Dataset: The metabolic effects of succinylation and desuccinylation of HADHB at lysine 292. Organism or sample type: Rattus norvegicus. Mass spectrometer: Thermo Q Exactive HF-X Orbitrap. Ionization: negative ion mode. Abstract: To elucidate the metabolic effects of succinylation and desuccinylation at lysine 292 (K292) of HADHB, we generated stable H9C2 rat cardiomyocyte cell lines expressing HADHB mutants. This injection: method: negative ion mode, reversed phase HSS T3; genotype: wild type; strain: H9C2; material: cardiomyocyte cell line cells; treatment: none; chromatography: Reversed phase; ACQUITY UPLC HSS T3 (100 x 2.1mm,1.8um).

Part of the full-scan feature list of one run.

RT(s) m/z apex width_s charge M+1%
81 173.0080 8.1e5 5 - -
81 80.9620 7.0e5 9 - -
82 224.1078 5.0e6 6 1 13
82 226.0046 4.5e6 6 - -
82 144.0653 3.7e6 11 - -
82 305.0533 3.2e6 4 - -
82 195.0890 1.9e6 8 - -
82 137.0345 1.7e6 8 - -
82 317.0533 9.2e5 4 - -
82 268.8011 7.6e5 6 - -
82 216.0359 6.9e5 19 - -
82 157.0763 2.4e6 6 - -
82 219.1335 1.9e6 10 - -
82 277.0334 1.9e6 19 - -
82 257.0896 1.5e6 7 - -
82 192.0328 1.2e6 23 - -
82 345.9636 9.5e5 3 - -
82 307.0511 8.9e5 3 - -
82 339.0357 8.0e5 3 - -
83 162.1075 1.2e6 5 - -
83 224.0592 1.1e6 9 - -
83 274.8388 9.9e5 8 - -
83 332.0491 9.7e5 9 - -
83 187.1074 8.9e5 5 - -
83 218.0343 7.5e5 8 - -
83 214.9956 6.4e5 8 - -
84 125.0346 3.8e6 8 - -
84 234.8686 1.4e6 23 - -
84 481.9758 9.6e5 39 - -
84 185.0428 7.8e5 9 - -
84 225.0616 5.6e5 5 - -
85 182.0453 3.6e6 6 - -
85 159.0291 2.9e6 11 - -
85 129.0184 2.6e6 26 - -
85 397.1821 1.2e6 5 - -
85 370.0059 9.0e5 5 - -
85 185.0810 6.6e5 16 - -
85 89.9947 4.8e5 7 - -
85 283.0677 1.5e6 8 - -
85 236.8658 9.5e5 19 - -
85 138.0550 7.9e5 5 - -
86 215.9816 1.1e6 16 - -
86 114.0598 7.2e5 19 - -
86 209.0596 7.0e5 7 - -
87 401.1115 1.9e6 10 - -
87 282.9566 1.2e6 13 - -
88 96.9757 2.4e6 31 - -
88 172.9977 2.1e6 9 - -
88 297.4431 1.3e6 19 - -
88 89.0174 1.2e6 5 - -
88 169.0609 1.1e6 9 - -
88 298.9303 1.0e6 12 - -
88 258.9134 9.2e5 9 - -
88 213.0159 7.6e5 9 - -
88 177.0398 6.3e5 7 - -
88 416.8231 5.2e5 5 - -
88 160.0428 3.1e6 10 - -
88 305.0223 1.8e6 10 - -
88 242.0793 1.4e6 14 - -
88 485.0921 1.3e6 9 - -
88 236.9309 1.3e6 8 - -
88 269.2486 1.1e6 23 - -
88 171.0654 7.4e5 17 - -
88 155.0008 7.1e5 17 - -
89 463.1125 1.9e6 8 - -
89 423.0921 9.6e5 6 - -
89 172.1417 8.5e5 22 - -
89 280.9796 7.4e5 7 - -
89 157.0491 6.0e5 4 - -
90 356.1193 4.3e6 13 1 18
90 203.0484 3.7e6 8 - -
90 118.9682 3.6e6 17 - -
90 245.1139 1.0e6 20 - -
90 174.9948 9.2e5 11 - -
90 566.0466 8.9e5 7 - -
91 364.0670 6.5e6 8 1 15
91 266.0897 4.7e6 10 - -
91 197.0422 3.4e6 10 - -
91 223.0186 3.3e6 17 - -
91 376.1179 3.2e6 15 - -
91 382.1365 2.7e6 6 1 27
91 147.0653 2.4e6 25 - -
91 443.0190 8.4e5 15 - -
91 262.0185 5.4e5 8 - -
91 87.0440 3.3e6 14 - -
91 234.9988 1.2e6 9 - -
91 329.0834 1.1e6 10 - -
91 116.0658 8.4e5 14 - -
91 231.1347 7.5e5 16 - -
91 75.5178 7.0e5 7 - -
92 113.0233 3.8e6 286 - -
92 156.9898 3.2e6 61 - -
92 260.9760 1.9e6 12 - -
92 253.0922 1.0e6 17 - -
92 129.0909 9.4e5 15 - -
92 75.5158 8.7e5 9 - -
92 152.0342 8.5e5 23 - -
92 107.0354 7.0e5 6 - -
93 95.0240 1.2e6 66 - -
94 216.0873 9.2e5 23 - -
94 145.0861 6.2e5 15 - -
94 198.9747 6.0e5 4 - -
94 231.0439 1.5e6 26 - -
94 386.0353 1.1e6 12 - -
94 274.8388 6.4e5 13 - -
95 97.0284 8.7e5 14 - -
95 232.9747 6.4e5 13 - -
95 110.0235 6.0e5 9 - -
96 151.0421 3.1e6 9 - -
96 88.9869 7.4e5 16 - -
96 246.0890 6.9e5 5 - -
96 97.9584 5.8e5 11 - -
96 199.0968 5.2e5 8 - -
96 80.9621 5.0e5 3 - -
97 377.0320 7.6e5 6 - -
97 181.0497 6.9e5 10 - -
97 366.0322 1.7e6 11 - -
97 303.0345 1.1e6 17 - -
97 401.9450 8.6e5 4 - -
97 522.9527 7.6e5 4 - -
97 183.1017 5.6e5 5 - -
98 90.0265 5.5e6 87 - -
98 96.9765 1.7e6 4 - -
98 118.0576 6.8e5 6 - -
99 158.0811 9.5e5 22 - -
100 230.1031 2.4e6 8 - -
100 84.0080 1.2e6 33 - -
100 461.9477 9.4e5 20 - -
100 271.9397 8.8e5 16 - -
100 88.0029 8.7e5 19 - -
100 392.1199 7.7e5 13 - -
100 156.9310 6.3e5 7 - -
100 108.0443 5.5e5 4 - -
101 424.9756 1.4e6 37 - -
101 113.0344 1.1e6 10 - -
101 591.0473 8.6e5 7 - -
101 190.0174 7.9e5 47 - -
102 431.1689 6.8e6 10 1 24
102 119.9458 7.0e5 6 - -
103 164.0541 6.7e6 10 - -
103 131.0338 4.0e6 49 - -
103 232.0642 3.5e6 31 - -
103 344.1332 3.5e6 10 - -
103 279.9877 2.0e6 13 - -
103 284.0904 1.7e6 10 - -
103 164.6229 1.4e6 7 - -
103 186.1126 1.4e6 14 - -
103 399.9464 1.4e6 12 - -
103 114.0264 1.1e6 22 - -
103 289.9444 1.1e6 7 - -
103 116.0342 1.9e6 68 - -
103 725.2519 1.6e6 7 - -
103 596.1474 1.4e6 6 - -
103 187.1075 1.3e6 7 - -
103 185.1540 9.7e5 49 - -
103 170.9011 9.4e5 25 - -
103 108.9008 8.8e5 34 - -
103 250.1441 8.7e5 54 - -
103 424.1514 8.1e5 7 - -
104 538.1911 5.5e6 7 1 36
104 471.0890 4.8e6 10 1 20
104 214.0711 3.4e6 10 - -
104 529.0459 2.3e6 4 - -
104 433.1359 2.1e6 13 - -
104 343.9861 1.5e6 13 - -
104 467.0495 1.2e6 13 - -
104 244.9845 1.1e6 29 - -
104 162.0547 1.1e6 7 - -
104 101.0194 1.0e6 6 - -
104 146.0597 8.6e5 7 - -
105 409.0895 4.4e6 10 - -
105 341.9887 4.4e6 14 - -
105 196.0603 3.5e6 7 - -
105 198.0765 1.8e6 8 - -
105 411.0866 1.6e6 11 - -
105 119.0490 1.4e6 9 - -
105 114.0186 1.4e6 42 - -
105 118.0651 1.3e6 10 - -
105 281.9852 1.3e6 16 - -
105 658.1497 1.1e6 9 - -
105 248.1138 9.5e5 14 - -
105 185.0559 9.0e5 34 - -
105 88.9869 8.7e5 9 - -
105 190.0500 8.2e5 6 - -
105 378.1344 8.1e5 11 - -
106 99.0078 3.4e6 18 - -
106 276.0850 3.0e6 19 1 26
106 422.1555 2.0e6 7 - -
106 406.1608 1.5e6 6 - -
106 723.9745 1.3e6 12 - -
106 238.0034 1.3e6 13 - -
106 304.0325 1.2e6 31 - -
106 367.1057 1.1e6 9 - -
106 361.4851 1.1e6 6 - -
106 145.0861 9.4e5 17 - -
106 175.0597 8.9e5 10 - -
106 207.0767 8.7e5 12 - -
106 401.9450 7.9e5 6 - -
106 147.0112 5.4e6 15 - -
106 225.0875 7.1e5 5 - -
